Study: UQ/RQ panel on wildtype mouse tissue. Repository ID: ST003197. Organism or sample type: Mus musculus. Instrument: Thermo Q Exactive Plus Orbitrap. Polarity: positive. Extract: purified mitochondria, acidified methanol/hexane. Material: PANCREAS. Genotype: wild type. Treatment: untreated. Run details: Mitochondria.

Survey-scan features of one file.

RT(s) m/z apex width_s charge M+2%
281 906.713 1.7e5 7 - -
281 696.474 1.1e5 4 1 -
281 623.386 6.9e5 3 1 16
281 625.477 1.3e5 3 - -
281 721.504 1.2e5 6 - -
281 775.557 9.9e4 7 - -
281 676.612 9.4e4 4 - -
282 836.570 3.9e5 6 1 -
282 752.531 3.2e5 7 - -
282 722.515 2.8e5 7 1 -
282 704.407 1.0e5 5 - -
283 892.691 1.4e5 7 1 -
283 774.561 1.2e5 5 - -
283 681.288 1.1e5 3 - -
283 794.582 9.0e4 7 - -
283 663.454 1.3e8 3 1 11
283 680.479 3.7e7 4 1 12
283 708.510 1.2e7 6 1 13
283 736.541 6.4e6 5 1 14
283 685.434 5.7e6 4 1 10
283 607.391 4.8e6 3 1 9
283 726.460 9.8e5 3 1 14
283 663.220 9.1e5 3 1 -
283 663.689 7.8e5 3 1 -
283 792.602 6.9e5 4 1 -
283 663.756 3.4e5 3 1 -
283 663.153 3.1e5 4 1 -
283 732.941 2.8e5 3 1 -
283 975.769 2.6e5 6 1 31
283 680.235 2.2e5 5 1 -
283 806.403 2.1e5 3 - -
283 812.701 2.1e5 3 1 -
283 663.088 1.6e5 3 1 -
283 770.567 1.6e5 4 1 -
283 681.725 1.2e5 5 - -
283 834.681 1.1e5 3 - -
283 759.571 1.0e5 3 - -
283 663.957 9.7e4 2 - -
283 780.558 9.1e4 3 - -
283 708.252 8.9e4 5 - -
283 776.560 8.7e4 9 - -
284 701.408 3.9e6 3 1 18
284 762.557 6.5e5 6 1 -
284 782.566 3.5e5 5 1 -
284 807.404 3.3e5 3 1 -
284 729.418 2.5e5 13 1 -
284 797.379 2.0e5 4 - -
284 798.371 1.8e5 4 1 31
284 773.442 1.7e5 19 1 -
284 806.570 1.7e5 5 1 -
284 796.375 1.6e5 3 - -
284 613.613 1.3e5 13 - -
284 766.380 1.2e5 3 1 -
284 663.886 1.2e5 5 - -
284 744.551 1.0e5 20 1 53
284 642.371 9.8e4 91 1 -
284 768.548 9.1e4 4 - -
284 819.585 9.0e4 5 - -
284 750.522 1.2e6 7 1 -
284 706.500 1.2e5 5 - -
285 731.490 5.7e5 7 1 -
285 833.597 1.9e5 7 1 -
285 814.640 9.6e4 5 1 -
285 861.627 8.8e4 3 1 54
285 907.718 8.4e4 3 - -
286 614.628 1.6e5 15 - -
286 632.575 1.4e5 4 - -
287 756.645 9.4e4 4 1 -
287 761.583 1.4e5 5 - -
287 690.626 1.3e5 5 - -
287 608.506 8.9e4 5 1 -
288 758.556 1.4e5 4 - -
288 789.618 1.0e5 15 - -
288 770.555 9.4e4 6 - -
288 892.728 9.1e4 2 - -
289 646.614 1.2e7 4 1 11
289 628.603 1.1e7 3 1 11
289 668.595 4.2e6 3 1 11
289 610.594 4.0e5 2 - -
289 684.572 1.9e5 3 1 28
289 739.505 1.5e5 4 - -
289 740.505 1.2e5 4 1 -
289 654.620 9.2e4 3 - -
289 748.681 8.4e4 6 1 42
289 786.593 8.3e4 4 - -
289 616.564 4.8e5 4 1 -
289 672.629 1.6e5 6 1 -
290 642.584 4.0e5 4 1 -
290 672.620 1.3e5 7 - -
290 677.469 9.3e4 2 - -
290 828.657 8.2e4 4 1 -
290 620.599 1.9e6 5 1 11
290 602.588 1.5e6 5 1 10
290 722.513 1.2e5 9 1 -
291 627.488 1.0e5 2 - -
292 704.641 1.2e5 6 1 -
292 752.523 9.6e4 7 - -
294 925.656 7.4e5 2 1 -
296 602.576 2.1e5 4 - -
297 998.290 2.4e5 4 1 -
297 660.619 2.1e5 5 1 16
298 634.615 6.1e5 5 1 18
298 616.603 4.4e5 5 1 12
298 604.523 1.2e5 13 1 -
298 608.600 3.4e5 5 1 -
298 656.601 1.2e5 5 1 16
298 917.661 9.3e4 4 1 -
299 610.627 7.5e5 14 1 -
299 750.406 1.3e5 3 1 52
299 652.638 9.9e4 17 1 -
300 603.521 3.1e5 14 - -
301 610.185 4.0e6 4 1 45
301 631.113 1.0e5 4 1 54
301 795.631 9.3e4 3 - -
302 727.575 1.3e5 2 - -
303 630.619 7.3e6 6 1 12
303 670.611 1.9e6 6 1 12
303 686.584 1.7e5 5 1 -
303 728.569 1.1e5 5 1 45
303 648.629 1.1e7 6 1 12
303 612.610 4.7e5 10 1 -
303 674.642 3.2e5 4 1 -
303 741.525 1.7e5 7 - -
303 742.521 1.6e5 9 1 -
303 740.525 1.2e5 7 - -
303 752.534 1.1e5 28 - -
303 751.547 8.5e4 8 - -
303 792.678 8.4e4 3 - -
304 656.634 1.5e5 5 1 14
304 828.653 1.3e5 6 1 26
304 696.635 9.2e4 6 1 -
306 622.614 2.4e6 6 1 11
306 604.604 1.8e6 6 1 11
306 685.391 2.1e5 20 - -
306 796.652 1.0e5 5 - -
306 644.595 3.1e5 6 1 -
311 744.582 9.5e4 2 1 -
313 824.655 1.7e5 4 1 -
313 644.630 1.6e5 7 1 -
313 663.632 1.2e5 6 - -
314 662.647 2.4e5 9 - -
316 636.631 1.2e6 6 1 -
316 618.620 8.2e5 6 1 12
316 658.612 1.7e5 5 1 16
317 627.464 9.0e4 10 - -
317 638.655 3.3e5 13 - -
320 639.661 1.3e5 13 - -
321 641.480 1.0e5 12 - -
322 615.579 1.3e6 12 1 10
322 684.204 2.1e6 4 1 51
323 676.661 3.2e5 6 1 19
323 658.650 2.0e5 5 1 13
324 794.618 3.8e5 4 1 -
324 793.614 3.4e5 4 - -
325 647.422 1.2e5 4 1 26
325 628.375 2.2e5 6 1 10
325 744.547 1.1e5 15 1 50
326 672.627 8.6e5 7 1 12
327 650.645 6.4e6 7 1 11
327 632.635 4.3e6 7 1 12
327 614.624 2.6e5 17 - -
327 743.539 1.0e5 7 - -
329 610.610 8.6e4 7 1 -
329 699.596 4.9e5 5 1 16
329 721.580 2.0e5 4 - -
330 655.494 1.6e5 11 1 -
336 833.585 2.8e5 6 1 30
337 812.656 6.7e5 7 1 23
337 795.630 5.9e5 7 1 19
337 817.610 5.2e5 5 1 21
340 664.659 2.3e5 7 1 16
341 646.652 1.5e5 7 1 -
341 808.604 1.3e5 6 1 39
348 621.631 8.7e4 11 1 -
356 678.677 1.4e5 9 1 13
357 861.678 1.8e5 6 - -
357 862.680 1.6e5 5 1 -
358 870.752 1.3e5 9 1 25
359 896.770 2.1e5 7 1 27
362 610.613 8.6e4 6 - -
362 758.223 1.3e6 7 1 59
367 808.667 1.4e5 5 1 -
373 863.696 1.7e5 7 1 27
373 901.644 8.4e4 6 1 -
375 880.722 3.0e5 7 1 -
375 885.673 1.3e5 7 1 26
384 898.785 2.2e5 7 1 -
385 919.712 9.5e4 9 1 -
385 903.738 8.8e4 7 1 20
386 872.773 1.6e5 8 1 28
389 613.610 8.7e4 9 - -
392 612.607 1.8e5 10 - -
394 640.589 4.3e5 25 - -
395 666.604 1.2e5 15 1 -
397 641.592 1.9e5 24 - -
399 669.624 2.6e5 40 1 -
400 694.634 8.1e4 38 1 -
402 668.620 5.5e5 40 - -
402 610.576 1.8e5 36 - -
415 900.805 1.5e5 7 1 -
415 905.760 9.2e4 7 1 -
416 874.789 1.4e5 9 1 -
416 895.712 1.4e5 6 1 38
416 921.729 1.3e5 6 1 -
418 612.611 2.7e5 91 1 -
420 832.242 9.2e5 9 1 70
420 848.773 1.6e5 9 1 -
420 853.727 1.1e5 9 1 23
420 869.699 9.8e4 9 1 37
421 822.758 8.9e4 7 1 19
427 879.635 1.0e5 23 1 27
428 696.651 3.9e5 39 1 -
428 638.607 2.6e5 39 1 -
431 666.640 2.3e5 31 1 -
459 871.717 8.1e4 10 1 27
460 850.789 1.4e5 10 1 20
460 855.744 1.1e5 9 1 -
487 615.587 8.3e4 3 - -
497 909.260 1.5e5 13 - -
498 910.259 8.1e4 13 1 20
498 906.261 3.2e5 14 1 82
500 615.587 8.5e4 18 - -
506 615.573 9.1e4 3 - -
511 615.572 9.3e4 1 - -
515 615.587 9.0e4 15 - -
516 615.572 8.8e4 3 - -
520 615.573 8.4e4 1 - -
523 615.573 9.6e4 5 - -
525 615.586 8.9e4 3 - -
528 615.587 8.6e4 2 - -
529 615.572 9.0e4 2 - -
532 615.573 8.6e4 1 - -
535 615.586 9.1e4 2 - -
538 615.573 9.7e4 7 - -
546 615.574 9.3e4 1 - -
552 615.586 9.2e4 1 - -
556 615.573 1.0e5 18 - -
560 685.394 9.5e4 3 - -
560 615.587 8.9e4 1 - -
567 615.586 8.9e4 1 - -
575 685.394 1.2e5 16 - -
581 685.395 9.3e4 6 - -
582 652.412 1.5e5 1 - -
582 615.574 1.3e5 12 - -
582 696.434 9.7e4 1 - -
582 613.341 9.4e4 1 1 -
582 608.387 2.7e5 1 1 7
583 738.508 2.6e5 5 1 -
583 794.569 1.6e5 8 - -
583 812.639 1.3e5 2 1 -
583 770.571 1.4e6 7 1 -
583 744.556 1.2e6 9 1 -
583 768.556 7.3e5 7 1 -
583 752.561 7.0e5 7 1 28
583 796.586 3.9e5 8 1 15
583 702.544 2.5e5 10 - -
583 778.574 2.0e5 6 1 -
583 827.481 1.8e5 3 - -
583 776.556 1.3e5 7 1 -
583 801.464 1.2e5 3 - -
583 861.482 1.2e5 5 1 103
583 793.556 1.1e5 20 - -
583 889.508 8.5e4 3 - -
583 866.494 8.1e4 1 - -
583 728.560 3.5e5 8 1 -
583 926.758 1.7e5 6 - -
583 802.474 1.3e5 4 1 -
583 853.477 9.8e4 5 - -
583 885.495 2.6e5 4 1 47
583 826.473 1.4e5 3 - -
583 772.584 2.3e5 10 1 -
583 825.464 1.0e5 4 - -
583 748.524 1.4e5 2 - -
583 888.508 9.5e4 2 - -
583 812.623 1.2e5 2 - -
583 927.762 9.5e4 6 - -
584 795.570 8.6e4 7 - -
584 947.565 3.2e5 4 1 -
584 851.465 1.0e5 5 - -
584 900.742 4.0e5 8 1 17
584 847.472 1.5e5 5 1 57
584 821.432 1.3e5 4 1 -
584 856.478 9.7e4 4 2 -
584 897.485 9.4e4 9 1 -
584 864.475 9.3e4 4 - -
584 963.578 8.4e4 4 1 -
584 946.565 1.9e5 3 - -
584 949.574 1.3e5 4 - -
584 866.486 1.1e5 3 2 -
584 703.547 1.1e5 13 1 -
584 878.475 1.0e5 7 1 84
584 730.569 9.5e4 9 1 -
584 923.499 9.4e4 8 - -
585 893.464 3.0e5 5 1 43
585 865.484 1.3e5 4 - -
585 846.466 1.1e5 7 - -
585 855.479 1.0e5 4 2 -
585 902.485 9.5e4 2 1 -
585 869.468 9.0e4 5 1 91
585 845.461 8.9e4 9 - -
585 852.481 8.5e4 5 2 -
585 850.477 8.5e4 4 - -
585 860.485 8.2e4 3 - -
585 901.482 1.0e5 4 - -
585 899.487 8.7e4 9 1 -
585 875.470 1.7e5 10 - -
585 884.497 1.5e5 6 - -
585 877.467 1.2e5 6 - -
585 902.472 9.4e4 2 - -
585 892.469 2.0e5 6 - -
585 876.463 1.2e5 5 - -
586 787.613 2.6e5 10 - -
586 756.557 2.1e5 11 1 -
586 883.500 1.1e5 6 - -
586 835.624 8.6e4 6 - -
586 788.625 1.5e6 6 1 -
586 806.570 1.2e6 10 1 -
586 943.489 2.8e5 12 - -
586 946.533 1.4e5 1 - -
586 916.444 8.2e4 7 - -
586 945.485 2.6e5 5 - -
586 860.513 8.1e4 1 - -
586 834.615 1.8e5 9 - -
586 833.600 8.5e4 8 - -
586 786.607 6.2e5 11 - -
586 944.481 3.8e5 6 - -
587 765.526 1.1e6 16 - -
587 946.517 1.2e5 2 - -
587 890.652 2.0e5 2 - -
587 718.539 1.1e5 17 - -
587 917.467 8.0e4 12 - -
587 722.512 4.8e5 13 1 -
587 651.534 4.5e5 12 1 -
587 926.514 9.4e4 3 1 -
587 911.567 8.3e4 1 - -
587 764.522 2.2e6 16 - -
587 890.631 2.4e5 13 - -
588 925.514 1.5e5 15 1 -
588 967.377 1.3e5 3 - -
588 965.377 1.1e5 3 - -
588 836.544 3.6e6 14 1 19
588 886.539 9.6e4 10 - -
588 876.479 8.1e4 1 - -
588 814.534 1.7e5 32 1 -
588 860.541 1.1e5 1 - -
588 623.504 1.8e5 16 - -
588 907.414 8.7e4 1 - -
588 891.638 1.2e5 12 - -
588 653.544 1.0e5 14 - -
588 655.565 9.9e4 15 - -
588 911.548 9.0e4 1 - -
589 624.506 8.0e4 12 - -
589 874.474 1.8e5 13 - -
589 990.472 1.2e5 4 1 -
589 988.470 1.1e5 4 1 -
589 600.508 1.1e5 45 - -
589 890.464 1.8e5 10 - -
590 873.465 1.0e5 10 - -
590 860.543 1.0e5 2 - -
590 818.591 1.0e5 14 - -
590 872.466 1.9e5 9 - -
591 891.468 1.1e5 11 - -
591 844.472 9.1e4 9 - -
591 942.485 2.7e5 13 - -
591 939.477 1.0e5 12 - -
591 913.437 9.0e4 11 - -
592 941.485 4.5e5 13 - -
597 902.588 1.1e5 2 - -
600 940.526 2.3e5 3 - -
601 882.487 1.3e5 22 - -
601 860.535 1.3e5 18 - -
601 911.557 2.5e5 5 - -
601 883.502 8.2e4 14 - -
602 909.545 1.0e6 5 - -
602 931.527 3.4e5 3 1 -
602 786.497 1.9e5 3 1 -
602 872.537 1.7e5 3 - -
602 862.545 1.3e5 5 - -
602 881.505 2.3e5 4 - -
602 834.497 1.8e5 1 1 -
602 880.484 1.3e5 2 - -
602 912.580 8.7e4 6 - -
602 907.514 1.4e5 2 1 -
602 804.551 1.1e6 4 1 -
602 910.549 5.5e5 5 - -
602 858.523 4.2e5 5 1 -
602 781.558 1.8e5 9 - -
602 828.549 1.3e5 5 - -
602 830.564 1.3e5 5 1 -
602 873.542 8.7e4 3 - -
603 902.571 1.1e5 16 - -
603 886.558 8.0e4 8 - -
603 786.601 2.9e5 3 - -
603 902.587 1.3e5 1 - -
604 820.523 2.8e5 2 1 29
604 925.516 1.7e5 5 1 31
605 834.598 8.2e4 3 - -
613 788.632 9.1e5 82 - -
614 789.635 4.4e5 88 - -
616 740.523 1.3e6 42 - -
